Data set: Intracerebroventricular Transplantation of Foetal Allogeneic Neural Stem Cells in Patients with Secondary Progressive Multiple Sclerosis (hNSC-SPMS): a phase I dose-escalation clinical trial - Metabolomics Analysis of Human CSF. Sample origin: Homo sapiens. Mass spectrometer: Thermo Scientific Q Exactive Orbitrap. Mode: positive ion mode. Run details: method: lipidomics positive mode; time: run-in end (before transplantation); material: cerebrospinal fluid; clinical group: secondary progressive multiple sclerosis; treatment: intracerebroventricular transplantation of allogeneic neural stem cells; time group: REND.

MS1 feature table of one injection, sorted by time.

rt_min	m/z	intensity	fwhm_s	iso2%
2.51	536.165	7.7e4	10	-
2.51	319.299	6.5e4	9	-
2.51	584.205	5.8e4	9	-
2.53	579.105	3.1e5	9	-
2.53	475.003	3.0e5	6	-
2.53	563.074	2.7e5	9	37
2.53	658.205	1.6e5	6	-
2.53	447.346	1.4e5	10	-
2.53	429.240	1.4e5	11	-
2.53	700.252	1.3e5	8	-
2.53	507.066	1.3e5	8	-
2.53	261.148	1.3e5	10	-
2.53	491.034	1.2e5	8	-
2.53	567.124	9.9e4	5	-
2.53	581.103	9.6e4	9	-
2.53	840.155	8.7e4	11	72
2.53	563.164	7.2e4	10	-
2.55	651.144	1.9e5	6	-
2.55	772.290	1.7e5	5	35
2.55	695.137	7.7e4	10	-
2.55	492.405	7.5e4	9	-
2.57	436.342	1.2e5	14	-
2.57	953.223	7.4e4	8	-
2.57	454.293	5.1e4	10	-
2.57	464.373	3.4e4	15	-
2.59	415.272	5.1e4	14	-
2.59	438.379	3.2e4	131	-
2.61	508.190	6.9e4	13	-
2.61	412.094	3.4e4	18	-
2.64	739.525	9.5e4	6	-
2.64	312.326	6.5e4	8	-
2.64	329.007	3.6e4	26	-
2.64	416.215	3.3e4	130	-
2.66	360.324	3.1e5	8	-
2.66	321.315	1.8e5	8	-
2.66	669.154	1.8e5	8	47
2.66	647.165	1.4e5	6	-
2.66	247.004	8.5e4	50	-
2.66	396.395	3.8e4	6	-
2.66	206.175	2.9e4	36	-
2.66	337.075	2.8e4	14	-
2.66	169.134	2.7e4	52	-
2.66	218.175	2.6e4	19	-
2.68	670.243	9.5e4	8	-
2.68	368.425	6.2e4	10	-
2.68	262.982	4.6e4	48	-
2.68	420.332	3.5e4	21	-
2.68	672.216	3.5e4	21	-
2.70	741.194	2.2e5	6	-
2.70	797.161	1.7e5	6	63
2.70	419.315	1.6e5	12	-
2.70	804.264	1.5e5	6	64
2.70	128.107	2.9e4	21	-
2.72	780.190	1.8e5	8	-
2.72	854.227	1.7e5	5	-
2.74	614.163	6.9e4	10	-
2.74	247.167	3.1e4	60	-
2.74	223.144	2.5e4	17	-
2.74	186.149	2.1e4	10	-
2.76	1039.315	3.0e5	4	85
2.76	760.585	2.7e5	5	-
2.76	999.289	2.3e5	4	55
2.76	998.288	2.2e5	5	-
2.76	366.373	1.3e5	13	-
2.76	745.153	1.2e5	10	53
2.76	864.266	7.5e4	7	-
2.76	433.331	5.0e4	8	-
2.76	521.184	3.3e4	39	-
2.76	154.098	2.8e4	64	-
2.79	711.494	3.1e5	7	-
2.79	803.206	1.1e5	10	46
2.79	767.136	6.9e4	9	47
2.79	583.207	4.4e4	8	-
2.81	670.467	1.0e5	7	-
2.81	855.206	8.7e4	5	-
2.83	912.197	2.1e5	9	83
2.83	953.223	1.6e5	8	73
2.83	340.358	5.5e4	7	-
2.85	447.347	2.0e5	10	-
2.85	1114.335	1.4e5	4	62
2.85	1113.334	1.2e5	5	-
2.85	1072.307	9.8e4	5	103
2.85	505.400	4.7e4	9	-
2.85	469.329	2.7e4	5	-
2.85	261.131	2.5e4	59	-
2.87	425.363	2.8e4	5	-
2.89	686.184	1.8e5	8	-
2.89	685.186	1.6e5	8	-
2.89	687.184	1.3e5	8	-
2.92	595.137	3.2e5	8	36
2.92	831.274	2.5e5	7	61
2.92	707.169	1.3e5	8	44
2.92	655.194	1.2e5	8	42
2.92	563.075	9.1e4	8	-
2.92	703.575	8.9e4	5	-
2.92	656.226	3.6e4	7	-
2.94	721.507	1.9e5	8	-
2.94	246.137	1.5e5	61	-
2.94	739.525	1.3e5	7	-
2.94	698.499	5.8e4	7	-
2.94	1146.326	4.7e4	5	-
2.94	680.480	4.1e4	7	-
2.94	198.989	2.6e4	22	-
2.94	260.057	2.3e4	42	-
2.94	184.133	2.0e4	17	-
2.96	782.568	5.5e4	10	-
2.96	327.095	3.7e4	34	-
2.96	328.091	3.3e4	31	-
2.96	167.049	3.0e4	45	-
2.96	222.124	2.9e4	42	-
2.98	893.256	2.9e5	7	61
2.98	817.193	9.3e4	8	59
2.98	758.570	6.5e4	7	-
2.98	394.346	4.6e4	7	-
2.98	227.106	3.5e4	49	-
2.98	551.632	2.8e4	5	-
2.98	163.064	2.5e4	29	-
2.98	186.086	2.2e4	26	-
3.00	263.134	1.0e5	53	-
3.00	158.049	5.6e4	48	-
3.00	142.035	5.5e4	68	-
3.00	304.079	2.7e4	29	-
3.00	205.117	2.5e4	29	-
3.00	420.332	2.5e4	52	-
3.00	325.023	2.5e4	25	-
3.02	221.124	2.4e5	69	-
3.02	326.094	1.1e5	34	-
3.02	347.122	9.1e4	37	-
3.02	864.267	7.9e4	5	-
3.02	260.081	4.9e4	51	-
3.02	219.054	3.7e4	43	-
3.02	166.052	2.8e4	38	-
3.02	265.175	2.6e4	31	-
3.02	300.024	2.4e4	26	-
3.05	734.570	8.6e4	5	-
3.05	179.077	4.8e4	51	-
3.05	551.503	4.0e4	5	-
3.05	221.160	3.5e4	42	-
3.05	228.083	3.3e4	33	-
3.05	160.017	3.3e4	52	-
3.05	377.080	2.9e4	38	-
3.05	242.124	2.8e4	36	-
3.05	353.267	2.6e4	53	-
3.05	343.073	2.0e4	12	-
3.07	1114.335	2.1e5	5	63
3.07	1113.334	1.8e5	5	-
3.07	1072.308	1.8e5	5	97
3.07	319.055	7.8e4	39	-
3.07	241.036	7.3e4	44	-
3.07	220.094	6.3e4	48	-
3.07	810.600	4.8e4	5	-
3.07	319.092	3.0e4	31	-
3.07	180.979	2.8e4	30	-
3.07	258.998	2.5e4	33	-
3.07	368.071	2.3e4	18	-
3.07	519.344	2.2e4	18	-
3.07	157.097	2.2e4	53	-
3.07	183.011	2.0e4	39	-
3.07	331.108	2.0e4	18	-
3.07	459.285	1.9e4	13	-
3.09	199.001	1.6e5	66	-
3.09	140.986	6.3e4	76	-
3.09	786.601	5.5e4	5	-
3.09	383.048	5.0e4	48	-
3.09	303.114	4.7e4	34	-
3.09	834.219	4.3e4	10	-
3.09	322.990	3.8e4	42	-
3.09	219.127	3.6e4	46	-
3.09	244.115	3.4e4	39	-
3.09	282.014	2.7e4	26	-
3.09	226.109	2.4e4	21	-
3.09	305.075	2.4e4	26	-
3.09	240.987	2.4e4	25	-
3.09	128.107	2.2e4	21	-
3.09	348.124	1.9e4	13	-
3.09	162.067	1.9e4	14	-
3.09	183.048	1.9e4	7	-
3.11	199.999	2.2e5	64	-
3.11	342.071	9.9e4	35	-
3.11	303.078	9.3e4	39	-
3.11	261.155	6.3e4	51	-
3.11	216.091	4.8e4	48	-
3.11	362.104	4.3e4	38	-
3.11	241.123	3.9e4	51	-
3.11	219.144	3.1e4	44	-
3.11	221.099	2.9e4	48	-
3.11	284.047	2.9e4	25	-
3.11	285.067	2.8e4	34	-
3.11	348.099	2.7e4	25	-
3.11	361.042	2.7e4	35	-
3.11	360.044	1.9e4	16	-
3.13	279.148	2.1e5	51	-
3.13	218.107	1.2e5	47	-
3.13	1146.327	7.9e4	5	100
3.13	1187.354	7.7e4	5	106
3.13	221.087	5.5e4	55	-
3.13	202.129	4.1e4	37	-
3.13	223.121	3.8e4	56	-
3.13	266.171	2.2e4	30	-
3.13	237.065	2.2e4	20	-
